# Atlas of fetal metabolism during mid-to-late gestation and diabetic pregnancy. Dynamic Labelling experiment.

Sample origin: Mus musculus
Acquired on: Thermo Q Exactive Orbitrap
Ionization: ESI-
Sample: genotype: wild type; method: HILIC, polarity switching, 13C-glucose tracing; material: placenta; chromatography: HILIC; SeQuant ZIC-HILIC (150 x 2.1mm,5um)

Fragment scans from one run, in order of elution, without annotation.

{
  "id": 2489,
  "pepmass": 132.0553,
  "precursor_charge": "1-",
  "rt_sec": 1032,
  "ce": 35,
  "MZ": [65.0129, 91.0288, 106.0397, 115.0019, 115.9192],
  "ab": [13, 27, 24, 16, 100]
}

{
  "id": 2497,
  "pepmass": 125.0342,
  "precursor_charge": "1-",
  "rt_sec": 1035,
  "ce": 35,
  "MZ": [67.0286, 69.0332, 75.0741, 125.0341],
  "ab": [29, 29, 21, 100]
}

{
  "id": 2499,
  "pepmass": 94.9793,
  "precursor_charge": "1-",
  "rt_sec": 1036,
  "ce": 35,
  "MZ": [58.9705, 76.9686, 94.9793],
  "ab": [3, 100, 55]
}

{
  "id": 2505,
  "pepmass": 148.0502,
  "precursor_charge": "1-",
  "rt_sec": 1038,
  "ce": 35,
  "MZ": [79.9559, 81.0443, 114.0097, 124.0349],
  "ab": [76, 86, 87, 100]
}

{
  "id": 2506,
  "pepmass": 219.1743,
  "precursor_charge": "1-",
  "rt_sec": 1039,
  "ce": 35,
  "MZ": [59.8919, 153.0085, 219.1745],
  "ab": [1, 1, 100]
}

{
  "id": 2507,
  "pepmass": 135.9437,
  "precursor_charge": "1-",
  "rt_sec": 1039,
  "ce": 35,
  "MZ": [95.0237, 106.0398, 109.0392, 109.9406, 118.0399, 135.9437],
  "ab": [2, 3, 2, 100, 3, 65]
}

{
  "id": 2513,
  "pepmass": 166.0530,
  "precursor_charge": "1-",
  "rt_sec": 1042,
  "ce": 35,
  "MZ": [79.9559, 80.9637, 166.0530],
  "ab": [37, 3, 100]
}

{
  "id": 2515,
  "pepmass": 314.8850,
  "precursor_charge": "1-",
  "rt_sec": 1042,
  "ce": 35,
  "MZ": [51.2929, 65.1919, 70.2617, 73.1616, 91.1883, 109.1766, 110.5498, 274.8925, 296.8744, 314.8845],
  "ab": [3, 3, 3, 4, 3, 3, 3, 12, 84, 100]
}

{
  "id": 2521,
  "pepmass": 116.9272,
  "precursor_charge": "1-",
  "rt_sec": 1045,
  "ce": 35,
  "MZ": [60.9919, 73.0279, 99.9243, 116.9271],
  "ab": [1, 2, 22, 100]
}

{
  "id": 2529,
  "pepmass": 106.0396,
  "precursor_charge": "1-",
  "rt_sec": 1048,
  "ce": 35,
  "MZ": [52.9891, 64.0179, 65.0131, 79.0287, 87.9236, 106.0397],
  "ab": [1, 7, 16, 2, 2, 100]
}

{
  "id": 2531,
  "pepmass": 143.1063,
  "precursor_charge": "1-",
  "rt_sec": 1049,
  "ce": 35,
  "MZ": [59.0123, 89.8979, 99.0439, 112.8604, 116.0243, 125.0595, 143.1063],
  "ab": [4, 4, 6, 5, 5, 5, 100]
}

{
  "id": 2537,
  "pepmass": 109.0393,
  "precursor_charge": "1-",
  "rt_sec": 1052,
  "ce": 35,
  "MZ": [58.6540, 66.5881, 68.0128, 82.9859],
  "ab": [27, 33, 100, 28]
}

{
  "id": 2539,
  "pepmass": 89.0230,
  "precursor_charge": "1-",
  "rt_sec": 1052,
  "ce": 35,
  "MZ": [74.9324, 77.0232, 89.0230],
  "ab": [7, 8, 100]
}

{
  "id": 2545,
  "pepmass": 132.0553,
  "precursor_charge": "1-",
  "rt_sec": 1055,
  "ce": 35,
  "MZ": [54.8978, 64.9951, 65.0129, 68.9943, 69.8972, 86.0358, 91.0289, 92.0238, 106.0396, 115.0022, 115.9194, 116.9748],
  "ab": [9, 9, 22, 12, 9, 10, 24, 10, 26, 12, 100, 10]
}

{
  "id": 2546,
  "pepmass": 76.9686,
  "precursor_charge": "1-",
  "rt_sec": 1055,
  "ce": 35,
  "MZ": [58.9706, 59.9659, 59.9838, 76.9686],
  "ab": [3, 1, 1, 100]
}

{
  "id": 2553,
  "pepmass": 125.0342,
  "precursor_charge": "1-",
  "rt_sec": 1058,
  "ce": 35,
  "MZ": [52.0287, 54.0349, 55.9895, 67.0288, 80.1022, 125.0341],
  "ab": [13, 13, 11, 23, 13, 100]
}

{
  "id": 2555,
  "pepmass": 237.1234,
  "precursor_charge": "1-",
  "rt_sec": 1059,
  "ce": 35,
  "MZ": [193.1333, 237.1238],
  "ab": [15, 100]
}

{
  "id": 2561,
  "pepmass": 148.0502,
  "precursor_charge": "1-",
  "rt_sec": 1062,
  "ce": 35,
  "MZ": [51.3991, 105.3258, 106.0399],
  "ab": [49, 65, 100]
}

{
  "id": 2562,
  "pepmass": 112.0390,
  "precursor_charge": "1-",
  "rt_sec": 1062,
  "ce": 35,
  "MZ": [50.5057, 54.0474, 68.9943, 71.0235, 91.1838, 96.6539],
  "ab": [11, 10, 100, 15, 13, 11]
}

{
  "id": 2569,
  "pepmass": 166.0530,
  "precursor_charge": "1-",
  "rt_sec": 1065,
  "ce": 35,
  "MZ": [79.9559, 80.9638, 166.0531],
  "ab": [40, 3, 100]
}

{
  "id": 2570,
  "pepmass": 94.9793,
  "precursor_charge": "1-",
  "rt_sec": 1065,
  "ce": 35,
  "MZ": [58.9705, 76.9686, 94.9793],
  "ab": [3, 100, 55]
}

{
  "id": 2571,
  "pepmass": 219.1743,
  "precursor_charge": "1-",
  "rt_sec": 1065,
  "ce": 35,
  "MZ": [78.8913, 179.9367, 219.1745],
  "ab": [1, 1, 100]
}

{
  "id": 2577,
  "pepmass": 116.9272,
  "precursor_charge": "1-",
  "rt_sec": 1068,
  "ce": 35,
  "MZ": [60.9917, 73.0281, 99.9244, 116.9271],
  "ab": [1, 2, 23, 100]
}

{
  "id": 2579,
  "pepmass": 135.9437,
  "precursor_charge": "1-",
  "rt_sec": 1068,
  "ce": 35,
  "MZ": [96.0317, 109.0393, 109.9406, 118.0403, 135.9437],
  "ab": [5, 3, 100, 3, 71]
}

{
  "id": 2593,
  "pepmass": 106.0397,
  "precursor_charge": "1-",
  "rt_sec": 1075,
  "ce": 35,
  "MZ": [62.9701, 64.0178, 65.0132, 73.0120, 79.0288, 102.1244, 106.0397],
  "ab": [1, 9, 12, 1, 2, 1, 100]
}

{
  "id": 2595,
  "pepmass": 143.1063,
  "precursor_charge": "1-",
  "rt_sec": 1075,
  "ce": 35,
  "MZ": [73.0284, 99.0435, 110.0122, 111.8703, 143.1063],
  "ab": [5, 10, 4, 4, 100]
}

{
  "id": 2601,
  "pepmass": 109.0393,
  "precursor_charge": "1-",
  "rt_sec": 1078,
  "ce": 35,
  "MZ": [51.7817, 62.8849, 65.5516, 68.0128, 83.0487],
  "ab": [26, 29, 31, 100, 54]
}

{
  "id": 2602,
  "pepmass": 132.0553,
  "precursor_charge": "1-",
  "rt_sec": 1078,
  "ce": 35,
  "MZ": [65.0132, 65.9972, 91.0288, 92.0320, 106.0396, 115.0024, 115.9191],
  "ab": [19, 11, 42, 16, 44, 20, 100]
}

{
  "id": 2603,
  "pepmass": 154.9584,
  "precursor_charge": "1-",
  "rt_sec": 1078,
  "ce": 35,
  "MZ": [76.9686, 136.9475, 136.9898, 154.9583],
  "ab": [1, 2, 1, 100]
}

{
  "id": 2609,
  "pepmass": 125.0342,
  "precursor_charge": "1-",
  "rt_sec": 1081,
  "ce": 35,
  "MZ": [60.9219, 65.9970, 67.0285, 78.0338, 125.0341],
  "ab": [15, 25, 21, 12, 100]
}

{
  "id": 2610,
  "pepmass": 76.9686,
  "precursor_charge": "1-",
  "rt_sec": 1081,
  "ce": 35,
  "MZ": [58.9705, 59.9658, 59.9840, 76.9686],
  "ab": [3, 1, 1, 100]
}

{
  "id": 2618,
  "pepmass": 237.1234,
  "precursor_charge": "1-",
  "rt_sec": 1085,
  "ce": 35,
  "MZ": [142.1698, 149.8815, 154.9060, 193.1331, 213.9366, 237.1238],
  "ab": [2, 2, 2, 15, 3, 100]
}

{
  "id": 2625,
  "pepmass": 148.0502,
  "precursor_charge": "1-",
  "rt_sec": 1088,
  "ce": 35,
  "MZ": [79.9558, 106.0396, 122.0238, 122.0347],
  "ab": [40, 100, 60, 48]
}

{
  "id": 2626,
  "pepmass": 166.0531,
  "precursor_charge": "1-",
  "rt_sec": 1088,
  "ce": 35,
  "MZ": [79.9559, 80.9637, 166.0531],
  "ab": [39, 3, 100]
}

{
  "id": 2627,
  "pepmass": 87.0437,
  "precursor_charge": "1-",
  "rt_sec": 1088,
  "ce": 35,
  "MZ": [75.6863, 78.7890, 79.9110, 87.0438],
  "ab": [6, 8, 7, 100]
}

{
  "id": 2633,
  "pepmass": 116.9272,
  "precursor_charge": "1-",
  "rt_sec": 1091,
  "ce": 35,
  "MZ": [60.9919, 73.0281, 90.0082, 99.9244, 116.9271],
  "ab": [1, 2, 1, 22, 100]
}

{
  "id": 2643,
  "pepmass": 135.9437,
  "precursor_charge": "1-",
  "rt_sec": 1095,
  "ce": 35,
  "MZ": [67.0287, 95.0239, 96.0314, 106.0395, 109.0395, 109.9406, 118.0396, 135.9436],
  "ab": [3, 2, 5, 5, 4, 100, 5, 68]
}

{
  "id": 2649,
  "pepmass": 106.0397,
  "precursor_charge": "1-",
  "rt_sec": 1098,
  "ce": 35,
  "MZ": [64.0179, 65.0131, 106.0396],
  "ab": [9, 12, 100]
}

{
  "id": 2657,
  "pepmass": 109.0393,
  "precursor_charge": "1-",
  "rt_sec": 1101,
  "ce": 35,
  "MZ": [52.1970, 61.4533, 68.0127, 74.7204, 83.3922, 91.1834, 92.4899],
  "ab": [33, 26, 100, 37, 32, 35, 35]
}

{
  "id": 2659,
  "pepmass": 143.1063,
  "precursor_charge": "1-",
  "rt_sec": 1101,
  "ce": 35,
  "MZ": [55.0471, 76.9363, 78.9986, 99.0799, 143.1063],
  "ab": [3, 3, 4, 3, 100]
}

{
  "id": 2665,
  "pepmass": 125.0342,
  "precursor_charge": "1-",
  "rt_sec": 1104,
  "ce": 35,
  "MZ": [58.9476, 65.9972, 67.0288, 109.1441, 125.0343],
  "ab": [11, 19, 42, 13, 100]
}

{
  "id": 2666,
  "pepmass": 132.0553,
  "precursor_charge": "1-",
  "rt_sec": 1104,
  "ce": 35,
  "MZ": [53.9932, 65.0131, 91.0288, 106.0395, 115.0024, 115.9191],
  "ab": [13, 41, 39, 47, 21, 100]
}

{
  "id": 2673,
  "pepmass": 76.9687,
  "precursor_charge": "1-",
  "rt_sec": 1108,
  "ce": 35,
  "MZ": [58.9705, 59.9658, 59.9838, 76.9686],
  "ab": [4, 1, 1, 100]
}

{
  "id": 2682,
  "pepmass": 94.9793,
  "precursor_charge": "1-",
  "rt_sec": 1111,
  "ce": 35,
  "MZ": [58.9705, 76.9686, 94.9793],
  "ab": [3, 100, 56]
}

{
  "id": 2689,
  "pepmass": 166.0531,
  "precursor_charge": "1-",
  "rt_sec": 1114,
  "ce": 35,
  "MZ": [79.9559, 80.9637, 166.0531],
  "ab": [38, 3, 100]
}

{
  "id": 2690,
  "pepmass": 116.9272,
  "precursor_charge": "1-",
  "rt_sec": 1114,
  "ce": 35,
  "MZ": [60.9918, 73.0281, 99.9244, 116.9271],
  "ab": [1, 2, 23, 100]
}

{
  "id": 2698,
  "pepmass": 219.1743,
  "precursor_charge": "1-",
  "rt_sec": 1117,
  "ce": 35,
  "MZ": [218.7652, 219.1744, 219.1965],
  "ab": [1, 100, 2]
}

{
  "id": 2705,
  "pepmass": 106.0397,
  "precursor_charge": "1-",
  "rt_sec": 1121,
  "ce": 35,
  "MZ": [64.0179, 65.0131, 79.0289, 87.9239, 106.0396],
  "ab": [8, 13, 1, 2, 100]
}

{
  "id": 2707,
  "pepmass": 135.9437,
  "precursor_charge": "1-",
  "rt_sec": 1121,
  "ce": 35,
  "MZ": [67.0287, 75.9986, 81.0444, 94.0398, 95.0234, 96.0316, 106.0396, 109.0396, 109.9406, 135.9437],
  "ab": [4, 2, 2, 3, 3, 4, 7, 4, 100, 67]
}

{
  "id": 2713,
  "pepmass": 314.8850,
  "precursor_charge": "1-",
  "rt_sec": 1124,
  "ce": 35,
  "MZ": [71.0135, 78.9051, 127.0434, 127.9282, 135.0469, 162.0774, 243.7901, 274.8942, 296.8745, 314.8842],
  "ab": [4, 4, 4, 4, 4, 5, 4, 12, 100, 100]
}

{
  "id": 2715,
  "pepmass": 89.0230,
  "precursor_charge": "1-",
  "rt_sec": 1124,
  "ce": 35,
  "MZ": [72.0317, 89.0229],
  "ab": [6, 100]
}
